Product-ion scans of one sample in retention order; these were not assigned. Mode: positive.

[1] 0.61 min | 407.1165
166.0752	54
187.0562	51
205.0683	107
206.0740	62
223.0975	67
242.1010	97
243.0470	137
289.0877	67
319.0672	109
361.0744	227
361.1109	750
362.1147	164
405.2189	51
407.1168	999

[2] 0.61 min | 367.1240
111.0084	116
122.0613	128
139.0024	999
140.0046	143
146.0951	99
157.0123	253
157.0496	366
159.1137	330
176.0795	104
181.0818	115
185.0436	123
188.0909	112
227.0973	111
281.1505	129

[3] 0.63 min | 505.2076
86.0980	278
146.0272	999
156.0766	285
184.0727	390
191.0481	477
200.1380	273
233.0599	846
297.1564	316
305.0920	549
375.0947	268
392.1254	473
418.1740	359
477.2138	306
505.2084	491

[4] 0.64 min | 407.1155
115.0064	71
166.0709	100
205.0690	218
209.0889	82
237.1197	72
243.0473	220
249.0833	72
261.1217	77
265.1207	85
276.0754	79
324.1550	81
361.1096	641
362.1123	136
407.1176	999

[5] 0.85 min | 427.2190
137.0711	131
156.0766	148
208.1092	325
220.1159	223
221.1074	111
246.1232	391
248.1018	290
264.1352	229
266.1131	434
274.1180	120
292.1274	196
293.1298	109
310.1406	999
427.2222	346

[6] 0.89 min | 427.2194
190.0976	120
208.1095	208
238.1173	111
246.1236	454
247.1264	98
248.1013	174
264.1334	153
266.1123	362
267.1202	122
292.1335	233
310.1403	999
311.1408	159
353.1817	124
427.2170	359

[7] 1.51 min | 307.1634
119.0501	109
121.0663	102
123.0439	387
136.0768	212
144.0799	96
147.0428	145
156.0812	141
162.0910	999
165.0549	302
170.0619	143
184.0738	175
208.0970	691
230.0844	129
305.1577	144

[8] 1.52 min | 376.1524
129.0707	73
130.0521	82
132.0798	79
144.0831	179
148.0593	112
156.0812	999
157.0827	161
158.0596	72
168.0796	131
174.0916	280
175.0844	71
183.0924	166
185.0558	136
234.1331	113

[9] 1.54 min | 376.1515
129.0690	132
130.0501	106
132.0811	62
144.0795	118
156.0811	999
157.0608	92
168.0815	87
174.0910	213
183.0920	102
185.0555	87
201.1009	137
203.0831	67
234.1326	95
358.1380	70

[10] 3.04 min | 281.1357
86.0610	83
87.0446	79
92.0505	230
108.0435	265
123.0801	80
124.0867	270
129.1029	101
137.0595	999
138.0631	94
179.0706	152
186.0344	120
223.0949	122
279.0964	89
281.1326	75

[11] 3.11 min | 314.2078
84.0815	71
86.0983	69
98.0969	364
101.0709	108
112.1116	92
127.1227	122
155.1174	235
158.1179	122
169.1337	999
170.1372	114
183.1131	67
215.1395	539
216.1421	51
312.1950	62

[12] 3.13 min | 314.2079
84.0813	63
86.0969	70
98.0968	392
101.0709	128
112.1129	95
125.1076	50
127.1232	87
155.1181	277
158.1179	102
169.1338	999
170.1361	87
183.1132	85
215.1391	481
216.1412	44

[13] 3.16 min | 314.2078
84.0816	97
86.0971	84
98.0970	321
101.0711	83
108.0812	217
112.1126	86
125.1081	999
126.1113	97
153.1019	287
155.1173	237
158.1182	87
169.1337	765
181.0970	106
215.1392	383

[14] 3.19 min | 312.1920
83.0621	44
96.0831	44
98.0972	93
108.0808	101
110.0831	42
125.1077	999
126.1105	43
153.1031	347
155.1180	60
167.1162	42
169.1341	322
181.0981	63
215.1393	155
310.1984	77

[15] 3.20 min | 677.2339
110.0723	89
251.1537	53
269.1596	585
270.1641	53
338.0796	193
339.0794	61
366.0750	195
381.1584	60
409.1597	58
479.1622	135
497.1704	999
498.1752	198
499.1664	90
659.2266	138

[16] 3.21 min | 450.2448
86.0970	152
114.0914	999
125.1080	159
132.1025	306
143.1177	460
153.1024	237
171.1125	478
181.0973	394
189.1229	546
199.1077	463
216.1237	389
231.1336	380
267.1331	212
330.2035	227

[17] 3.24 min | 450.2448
72.0822	188
86.0969	212
114.0913	999
130.0862	179
132.1016	355
143.1186	384
171.1128	409
181.0965	374
185.1269	219
189.1239	470
199.1072	498
216.1227	276
231.1329	374
267.1283	183

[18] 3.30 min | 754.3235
127.0398	570
154.0872	749
173.0442	420
182.0835	418
263.1019	357
267.1342	337
298.1776	682
352.1884	300
366.2011	774
376.1880	661
394.1977	999
538.2377	306
556.2491	393
718.3004	305

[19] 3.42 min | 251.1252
68.9970	130
111.0074	500
115.0387	97
123.0809	32
129.0178	67
137.1064	29
139.0023	999
157.0491	139
158.0530	34
177.0228	33
185.0474	64
193.0822	37
195.0974	31
209.1062	48

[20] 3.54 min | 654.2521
130.0871	59
147.1127	114
246.1808	421
247.1849	63
354.2024	54
456.1769	210
457.1816	62
474.1891	999
475.1937	255
476.1891	74
492.2010	92
636.2419	239
637.2434	74
654.2499	183

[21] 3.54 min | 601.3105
84.0812	69
116.0705	36
170.0606	44
213.1215	96
229.1549	36
267.1145	38
267.1501	36
537.2979	59
538.2846	57
555.3049	477
556.3076	211
557.3160	54
583.3018	80
601.3098	999

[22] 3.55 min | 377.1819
98.0967	207
144.1013	999
145.1035	116
146.0586	60
148.0871	92
176.0815	737
177.0833	64
188.0705	292
204.0743	56
218.0914	313
244.1429	51
246.0861	58
289.1653	63
335.1740	68

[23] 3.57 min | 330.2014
86.0969	378
98.0962	225
114.0915	916
123.0430	394
125.1064	107
132.1008	182
143.1164	228
150.0910	999
171.1134	140
173.1264	107
185.1283	170
199.1065	87
231.1321	153
328.1885	144

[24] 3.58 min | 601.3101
82.0661	59
84.0807	167
213.1228	138
357.1507	62
389.1898	73
510.2462	92
537.2943	165
538.2897	72
553.2872	63
555.3038	543
556.2491	58
556.3091	186
599.2956	72
601.3096	999

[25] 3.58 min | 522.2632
86.0967	517
128.1068	999
199.1803	327
212.1282	265
230.1366	302
241.1899	493
247.1281	223
267.1202	191
267.1566	210
269.1825	272
271.1137	242
277.1920	240
309.1381	202
522.2606	572

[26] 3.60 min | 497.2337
102.0548	20
173.1293	54
174.1355	16
197.1255	17
213.1248	18
215.1371	65
249.1146	17
251.1335	21
273.1067	32
299.1517	24
437.2341	120
438.2368	18
495.2392	780
497.2339	999

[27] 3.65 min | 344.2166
86.0966	101
100.1116	238
110.0960	65
128.1061	999
129.1102	69
132.1017	98
139.1221	75
156.1010	70
164.0708	87
185.1260	333
199.1424	92
204.0622	214
213.1243	128
245.1480	446

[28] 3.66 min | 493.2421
145.1000	418
163.0749	614
171.1169	455
177.0911	507
195.1153	740
197.1308	446
199.1101	899
201.1263	956
323.1988	566
341.2090	451
351.1931	811
369.2050	908
437.2328	999
455.2082	440

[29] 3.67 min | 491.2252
157.1004	371
163.0744	787
185.0957	431
194.1145	380
195.1139	377
199.1103	783
201.1259	999
215.1055	433
279.1378	408
295.1676	347
321.1852	483
349.1774	692
367.1879	399
395.1821	390

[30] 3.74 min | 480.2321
141.1017	230
144.0795	460
156.0805	999
168.0800	318
183.0912	647
184.0750	431
198.0906	167
212.0699	210
258.1105	583
276.1216	251
294.1320	185
301.1535	259
342.1792	539
343.1781	207

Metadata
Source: Homo sapiens
Acquired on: maXis
Run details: material: feces (swab extract); extract: 90% ethanol, resuspended in 50% methanol; method: C18 RP-UHPLC, positive ESI, Bruker maXis Impact HD
Title: feeding study
